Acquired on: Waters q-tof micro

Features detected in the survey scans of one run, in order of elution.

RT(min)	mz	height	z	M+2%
4.47	656.561	2.4e3	1	-
4.47	901.579	2.0e3	-	-
4.47	785.037	1.9e3	-	-
4.47	891.578	1.8e3	-	-
4.48	655.566	5.1e3	-	-
4.48	592.538	3.1e3	1	-
4.48	784.739	2.2e3	-	-
4.48	712.535	1.9e3	-	-
4.48	911.552	1.6e3	-	-
4.48	842.641	1.4e3	-	-
4.48	755.541	3.3e3	-	-
4.48	874.562	2.1e3	-	-
4.48	813.532	1.4e3	-	-
4.48	739.517	3.0e3	-	-
4.48	848.545	2.3e3	-	-
4.48	800.530	1.7e3	-	-
4.49	613.557	3.4e3	1	-
4.49	672.495	2.3e3	1	-
4.49	824.536	1.3e3	-	-
4.49	863.557	1.5e3	-	-
4.49	731.596	3.0e3	-	-
4.49	900.572	1.4e3	-	-
4.51	758.497	2.5e3	1	-
4.51	873.588	1.9e3	-	-
4.51	800.551	1.7e3	-	-
4.52	601.519	9.0e3	1	-
4.52	698.513	4.7e3	1	-
4.52	738.532	4.3e3	-	-
4.52	844.586	2.0e3	1	-
4.52	740.510	1.7e3	-	-
4.52	727.568	1.5e3	-	-
4.52	912.657	1.3e3	1	-
4.52	764.525	7.7e3	1	-
4.52	799.595	2.5e3	-	-
4.53	747.009	7.2e3	1	-
4.53	784.511	4.9e3	1	-
4.53	770.562	9.8e3	-	-
4.53	728.516	2.1e3	1	-
4.53	524.500	1.5e3	-	-
4.53	819.579	7.5e3	-	-
4.53	728.526	1.8e3	1	-
4.53	747.499	1.4e3	-	-
4.53	771.547	1.4e3	-	-
4.54	704.556	5.0e3	-	-
4.54	756.582	3.6e3	-	-
4.54	778.554	2.8e3	-	-
4.54	609.514	1.4e3	-	-
4.54	625.519	7.4e3	1	-
4.54	506.492	6.7e3	1	-
4.54	811.522	1.6e3	-	-
4.54	664.479	1.5e3	-	-
4.54	753.553	1.8e3	-	-
4.54	777.590	1.6e3	-	-
4.54	653.545	1.5e3	-	-
4.55	609.525	2.0e3	-	-
4.55	830.596	1.5e3	-	-
4.55	862.554	2.3e3	-	-
4.55	858.588	2.3e3	-	-
4.55	727.554	1.4e3	-	-
4.55	754.538	1.0e4	1	-
4.55	776.608	2.7e3	-	-
4.56	804.592	5.4e3	1	-
4.56	730.515	3.3e3	1	-
4.56	807.604	3.1e3	-	-
4.56	800.610	1.7e3	-	-
4.56	813.548	1.8e3	-	-
4.57	842.600	2.7e3	1	-
4.57	768.873	4.5e3	-	-
4.57	704.523	2.6e3	-	-
4.57	769.036	1.9e3	-	-
4.57	824.619	1.6e3	-	-
4.58	858.580	3.5e3	-	-
4.58	937.581	3.4e3	1	-
4.58	768.849	2.7e3	-	-
4.58	864.568	1.6e3	-	-
4.58	807.638	1.3e3	-	-
4.58	617.552	2.7e3	1	-
4.58	651.539	2.0e3	-	-
4.58	831.697	1.7e3	-	-
4.59	840.567	2.6e3	-	-
4.59	814.625	2.2e3	-	-
4.59	757.556	1.4e3	-	-
4.59	815.558	4.7e3	-	-
4.59	823.630	3.9e3	-	-
4.59	882.596	2.6e3	1	-
4.59	814.559	9.0e3	1	-
4.59	756.536	5.2e3	1	-
4.59	538.520	3.1e3	1	-
4.59	731.605	3.0e3	-	-
4.59	782.578	2.3e3	-	-
4.60	848.558	4.2e3	-	-
4.60	730.578	1.4e3	-	-
4.60	764.539	4.5e3	-	-
4.60	872.559	2.6e3	1	-
4.60	522.596	1.7e3	-	-
4.60	911.565	5.8e3	1	16
4.60	844.598	3.5e3	-	-
4.61	540.535	6.0e3	1	-
4.61	823.600	2.6e3	-	-
4.61	473.402	1.4e3	-	-
4.61	763.543	7.2e3	-	-
4.61	874.641	2.2e3	-	-
4.61	390.273	1.8e3	-	-
4.62	628.539	2.5e3	-	-
4.62	738.542	1.9e3	-	-
4.62	874.571	1.9e3	-	-
4.62	791.542	1.8e3	-	-
4.62	635.540	1.7e3	1	-
4.62	611.533	1.6e3	-	-
4.62	798.528	1.4e3	-	-
4.62	756.596	1.4e3	-	-
4.62	806.570	7.8e3	-	-
4.63	510.298	7.4e3	1	-
4.63	390.278	4.5e3	-	-
4.63	772.517	1.0e4	-	-
4.63	387.290	5.4e3	1	-
4.63	717.517	3.2e3	-	-
4.63	717.566	2.9e3	-	-
4.63	840.635	2.6e3	-	-
4.63	771.563	2.0e3	-	-
4.63	738.534	1.4e3	1	-
4.63	764.504	1.4e3	-	-
4.63	874.625	1.5e3	-	-
4.64	763.489	1.9e3	-	-
4.64	815.593	1.6e3	-	-
4.64	707.531	1.5e3	-	-
4.64	841.598	1.4e3	-	-
4.64	724.773	1.4e3	-	-
4.64	807.584	7.1e3	-	-
4.64	819.589	6.3e3	-	-
4.64	724.806	1.9e3	-	-
4.64	725.453	1.5e3	-	-
4.64	773.520	5.1e3	-	-
4.64	845.592	1.8e3	-	-
4.64	648.492	1.4e3	-	-
4.64	868.657	1.3e3	-	-
4.65	762.480	3.2e3	-	-
4.65	585.516	2.6e3	-	-
4.65	912.650	2.3e3	1	23
4.65	495.444	1.6e3	-	-
4.65	790.540	3.4e3	-	-
4.65	717.534	4.1e3	-	-
4.65	801.610	3.0e3	-	-
4.65	887.639	2.4e3	-	-
4.65	844.583	2.4e3	-	-
4.65	822.629	1.7e3	-	-
4.65	802.542	1.6e3	-	-
4.66	822.594	2.0e3	-	-
4.66	812.530	1.8e3	-	-
4.66	613.522	5.1e3	-	-
4.66	614.518	2.0e3	-	-
4.67	874.575	2.6e3	1	-
4.68	764.619	3.4e3	-	-
4.68	696.495	2.8e3	-	-
4.68	521.457	2.0e3	-	-
4.68	823.543	1.6e3	-	-
4.68	823.593	1.6e3	-	-
4.68	782.606	1.1e4	-	-
4.68	563.503	3.3e3	-	-
4.68	801.616	2.2e3	-	-
4.68	849.563	2.2e3	-	-
4.68	722.510	2.1e3	-	-
4.68	703.577	1.9e3	-	-
4.68	533.491	1.8e3	-	-
4.68	285.245	1.5e3	-	-
4.69	808.580	4.6e3	-	-
4.69	589.520	4.3e3	1	16
4.69	717.574	1.7e3	-	-
4.69	757.550	8.8e3	-	-
4.69	563.507	3.2e3	-	-
4.69	733.580	2.6e3	-	-
4.69	874.565	1.6e3	-	-
4.69	900.582	1.5e3	-	-
4.69	908.636	1.4e3	-	-
4.70	311.259	5.6e3	-	-
4.70	808.622	4.2e3	-	-
4.70	582.512	3.1e3	-	-
4.70	812.537	2.1e3	1	-
4.70	839.641	1.9e3	-	-
4.70	886.635	4.4e3	-	-
4.70	790.536	3.1e3	-	-
4.71	762.527	7.1e3	-	-
4.71	888.638	1.5e3	-	-
4.71	587.466	1.5e3	-	-
4.71	885.616	1.4e3	-	-
4.71	890.578	1.4e3	-	-
4.71	850.561	2.5e3	1	25
4.71	791.555	2.3e3	-	-
4.71	547.473	2.1e3	-	-
4.71	908.619	1.7e3	1	-
4.71	102.128	1.6e3	-	-
4.71	603.538	1.3e3	-	-
4.71	788.551	9.3e3	-	-
4.71	579.536	5.6e3	1	17
4.71	779.580	4.8e3	-	-
4.71	665.462	3.2e3	-	-
4.71	582.505	1.9e3	-	-
4.71	733.545	1.9e3	-	-
4.72	815.564	6.3e3	1	-
4.72	708.514	3.8e3	-	-
4.72	807.597	3.7e3	-	-
4.72	721.504	2.3e3	-	-
4.72	843.607	1.7e3	1	-
4.72	804.583	1.4e3	-	-
4.72	780.559	9.6e3	-	-
4.72	838.557	8.6e3	-	-
4.72	790.568	6.2e3	-	-
4.72	903.588	3.4e3	-	-
4.72	802.568	2.8e3	-	-
4.72	850.549	2.3e3	-	-
4.72	800.536	2.3e3	-	-
4.72	149.024	2.0e3	-	-
4.72	862.552	1.6e3	1	-
4.72	703.568	1.4e3	-	-
4.72	631.567	6.8e3	-	-
4.72	774.536	4.8e3	1	-
4.72	632.571	4.6e3	-	-
4.72	816.585	3.7e3	1	-
4.72	884.615	3.2e3	-	-
4.72	721.611	2.1e3	-	-
4.72	338.343	1.8e3	-	-
4.72	765.550	1.5e3	-	-
4.72	892.597	1.5e3	-	-
4.73	846.636	5.8e3	1	71
4.73	842.594	4.0e3	-	-
4.73	748.527	4.0e3	-	-
4.73	915.604	2.6e3	1	-
4.73	748.594	1.9e3	-	-
4.73	733.598	1.8e3	-	-
4.73	709.515	1.6e3	-	-
4.73	757.597	4.7e3	-	-
4.73	837.545	3.1e3	-	-
4.73	738.532	3.1e3	-	-
4.73	611.538	3.0e3	1	-
4.73	643.569	8.6e3	1	15
4.73	796.613	8.1e3	1	-
4.73	887.564	6.7e3	1	-
4.73	655.566	4.8e3	1	-
4.73	731.608	3.0e3	-	-
4.73	920.621	2.5e3	-	-
4.73	831.511	1.8e3	-	-
4.74	903.596	3.7e3	1	-
4.74	807.614	3.6e3	-	-
4.74	830.519	3.3e3	-	-
4.74	764.540	3.3e3	-	-
4.74	767.564	2.0e3	-	-
4.74	915.593	1.8e3	-	-
4.74	585.524	3.0e3	1	-
4.74	790.538	2.5e3	-	-
4.74	780.586	1.1e4	1	-
4.74	738.546	6.9e3	1	-
4.74	864.639	5.8e3	-	-
4.74	747.575	4.6e3	-	-
4.74	830.508	3.4e3	-	-
4.74	520.506	1.8e3	-	-
4.74	749.528	1.7e3	-	-
4.75	839.625	4.5e3	-	-
4.75	702.541	3.2e3	-	-
4.75	733.588	1.9e3	-	-
4.75	579.544	1.6e3	-	-
4.75	677.534	1.6e3	-	-
4.75	760.354	2.0e3	-	-
4.75	888.648	1.8e3	-	-
4.76	759.564	2.1e3	-	-
4.76	761.494	2.8e3	-	-
4.76	850.560	1.4e3	-	-
4.77	801.621	1.4e3	-	-
4.77	772.523	2.4e3	1	-
4.77	780.565	2.4e3	-	-
4.77	802.578	1.6e3	-	-
4.78	762.724	1.4e3	-	-
4.78	1149.868	1.6e3	-	-
4.78	735.222	9.5e3	1	-
4.78	736.372	4.5e3	-	-
4.78	760.419	3.3e3	-	-
4.78	735.863	2.8e3	-	-
4.78	735.371	1.9e3	-	-
4.78	736.178	1.5e3	-	-
4.78	736.299	1.5e3	-	-
4.79	761.651	3.8e3	-	-
4.79	716.525	2.3e3	-	-
4.79	760.188	2.3e3	-	-
4.79	761.507	1.5e3	-	-
4.79	908.623	1.4e3	-	-
4.79	730.539	3.1e3	-	-
4.80	733.598	2.4e3	-	-
4.80	761.477	2.2e3	-	-
4.80	735.492	2.1e3	-	-
4.80	832.585	2.3e3	-	-
4.80	680.478	1.5e3	-	-
4.81	765.599	5.3e3	-	-
4.81	761.330	3.1e3	-	-
4.81	779.562	2.5e3	2	-
4.81	785.583	2.3e3	-	-
4.81	109.998	1.5e3	-	-
4.81	110.037	1.4e3	-	-
4.81	733.645	1.3e3	-	-
4.81	759.578	2.1e3	-	-
4.81	1162.860	1.6e3	1	-
4.82	765.559	2.4e3	-	-
4.82	607.555	1.8e3	-	-
4.82	760.291	1.5e3	-	-
4.82	761.842	5.2e3	2	-
4.82	762.752	2.7e3	-	-
4.82	762.850	1.8e3	-	-
4.82	680.479	3.6e3	1	-
4.82	780.568	1.9e3	-	-
4.82	579.538	1.7e3	-	-
4.82	746.236	1.4e3	-	-
4.82	760.076	1.3e3	-	-
4.83	742.542	9.9e3	1	-
4.83	761.484	2.6e3	-	-
4.83	607.391	2.0e3	-	-
4.83	791.616	1.9e3	-	-
4.83	760.225	1.9e3	-	-
4.83	760.128	1.5e3	-	-
4.83	761.692	1.4e3	-	-
4.83	738.549	8.7e3	1	20
4.83	787.866	1.4e3	-	-
4.84	787.125	4.8e3	-	-
4.84	787.274	3.3e3	-	-
4.84	786.360	1.7e3	1	-
4.84	787.425	1.7e3	3	-
4.85	560.502	2.5e3	-	-
4.85	787.519	2.0e3	-	-
4.85	502.499	1.6e3	1	-
4.86	631.567	9.5e3	1	-
4.86	1188.367	2.1e3	2	-
4.86	1175.368	2.2e3	2	-
4.86	776.561	1.1e4	1	-
4.86	840.577	1.1e4	-	-
4.86	757.619	4.1e3	-	-
4.86	760.499	3.2e3	-	-
4.86	891.598	3.1e3	-	-
4.87	754.561	3.1e3	-	-
4.87	702.543	2.5e3	-	-
4.87	1162.888	1.8e3	-	-
4.87	809.675	1.7e3	-	-
4.87	772.526	3.1e3	-	-
4.87	876.569	2.8e3	1	-
4.87	701.529	2.0e3	-	-
4.87	837.547	1.9e3	-	-
4.87	824.557	8.5e3	-	-
4.87	798.628	3.7e3	-	-
4.87	839.567	3.0e3	-	-
4.87	864.646	1.5e3	-	-
4.88	798.611	6.1e3	-	-
4.88	806.576	2.2e3	-	-
4.88	772.601	9.8e3	-	-
4.88	780.561	4.0e3	-	-
4.88	546.524	1.7e3	1	-
4.88	877.575	1.5e3	-	-
4.88	809.666	1.4e3	-	-
4.88	798.544	7.1e3	1	26
4.88	841.580	5.8e3	1	20
4.88	816.580	5.5e3	1	-
4.88	754.570	5.0e3	1	-
4.88	848.620	4.1e3	1	-
4.88	850.559	4.0e3	1	-
4.88	876.576	3.5e3	1	-
4.88	779.571	2.0e3	-	-
4.88	890.655	1.9e3	-	-
4.89	850.630	9.3e3	1	18
4.89	888.651	6.7e3	-	-
4.89	786.668	5.8e3	-	-
4.89	669.623	2.1e3	-	-
4.89	832.589	2.0e3	1	-
4.89	823.637	1.8e3	-	-
4.89	703.551	1.3e3	-	-
4.89	844.655	2.0e3	-	-
4.89	657.586	1.4e3	-	-
4.90	825.558	3.9e3	1	20
4.90	730.567	2.1e3	-	-
4.90	364.262	1.5e3	-	-
4.90	708.504	1.5e3	-	-
4.90	657.578	1.3e3	-	-
4.90	838.559	6.4e3	1	-
4.90	668.621	4.3e3	-	-
4.90	889.654	4.1e3	1	-
4.90	846.631	3.1e3	1	-
4.90	626.518	3.0e3	-	-
4.90	813.534	2.0e3	-	-
4.90	842.610	1.6e3	-	-
4.90	839.624	2.3e3	-	-
4.91	773.590	7.3e3	-	-
4.91	836.542	2.7e3	-	-
4.91	741.534	3.4e3	-	-
4.91	844.635	1.4e3	-	-
4.92	835.611	2.3e3	-	-
4.92	832.520	1.4e3	1	-
4.92	797.578	8.5e3	-	-
4.92	767.537	4.0e3	-	-
4.92	786.525	1.9e3	-	-
4.92	813.523	1.6e3	-	-
4.93	807.510	2.3e3	1	-
4.93	784.630	1.6e3	-	-
4.93	809.652	7.4e3	-	-
4.93	769.477	1.4e3	-	-
4.94	769.001	5.5e3	-	-
4.94	551.504	3.9e3	1	-
